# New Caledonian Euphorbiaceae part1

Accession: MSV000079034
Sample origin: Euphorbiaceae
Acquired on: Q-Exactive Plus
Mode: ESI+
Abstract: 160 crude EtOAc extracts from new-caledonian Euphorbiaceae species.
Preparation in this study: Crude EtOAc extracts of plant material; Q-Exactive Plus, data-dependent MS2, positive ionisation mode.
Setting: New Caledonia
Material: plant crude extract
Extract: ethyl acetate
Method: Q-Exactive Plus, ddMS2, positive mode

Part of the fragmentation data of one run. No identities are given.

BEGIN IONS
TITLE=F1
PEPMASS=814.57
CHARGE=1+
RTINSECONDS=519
435.251 2
447.217 4
461.233 8
462.237 5
507.276 9
508.280 5
534.263 24
535.270 100
536.273 50
537.276 4
END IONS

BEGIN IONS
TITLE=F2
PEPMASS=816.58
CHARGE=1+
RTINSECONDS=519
448.220 5
462.236 9
463.240 8
508.283 8
509.283 8
534.263 6
535.268 42
536.272 100
537.276 92
538.279 18
END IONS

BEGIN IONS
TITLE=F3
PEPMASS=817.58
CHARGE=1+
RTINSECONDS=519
462.237 5
463.239 8
464.243 5
509.284 8
510.287 5
535.267 17
536.272 67
537.276 100
538.279 66
539.282 10
END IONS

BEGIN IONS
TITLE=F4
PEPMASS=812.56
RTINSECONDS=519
435.253 2
447.216 6
461.232 11
462.238 3
507.275 9
534.262 31
535.269 100
END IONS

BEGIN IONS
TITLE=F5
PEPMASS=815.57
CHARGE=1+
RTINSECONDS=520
448.219 4
461.232 5
462.236 9
463.238 3
507.284 4
508.280 8
534.261 12
535.267 68
536.272 100
537.275 29
END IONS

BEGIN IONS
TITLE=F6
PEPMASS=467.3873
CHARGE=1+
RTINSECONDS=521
81.070 72
95.086 100
107.086 24
109.101 38
121.101 23
123.117 39
133.101 22
135.116 22
137.132 77
149.132 18
END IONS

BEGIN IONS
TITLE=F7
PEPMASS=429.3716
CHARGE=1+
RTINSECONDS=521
57.070 53
69.070 50
71.086 48
81.070 79
95.086 72
109.101 41
165.091 100
175.111 56
411.361 37
429.372 44
END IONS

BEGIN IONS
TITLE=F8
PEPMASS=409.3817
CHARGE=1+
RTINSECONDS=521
81.070 44
95.086 100
107.086 23
109.101 82
121.101 31
123.117 40
135.117 27
137.132 38
149.132 39
163.148 26
END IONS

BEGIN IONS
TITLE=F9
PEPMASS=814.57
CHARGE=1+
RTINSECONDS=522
435.255 3
447.216 4
461.233 8
462.236 5
507.276 8
508.279 3
534.262 22
535.269 100
536.273 49
537.275 5
END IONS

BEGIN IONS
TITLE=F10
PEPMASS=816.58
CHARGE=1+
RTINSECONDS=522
448.220 5
462.236 8
463.239 7
508.282 8
509.282 8
534.262 6
535.268 40
536.272 100
537.276 90
538.279 17
END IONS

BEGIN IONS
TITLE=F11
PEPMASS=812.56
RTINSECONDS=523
447.217 6
461.233 12
462.238 3
507.275 9
534.262 33
535.270 100
END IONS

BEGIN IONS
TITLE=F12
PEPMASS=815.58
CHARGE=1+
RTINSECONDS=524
448.220 4
461.233 5
462.237 9
463.239 3
507.286 4
508.280 9
534.263 12
535.269 71
536.273 100
537.277 30
END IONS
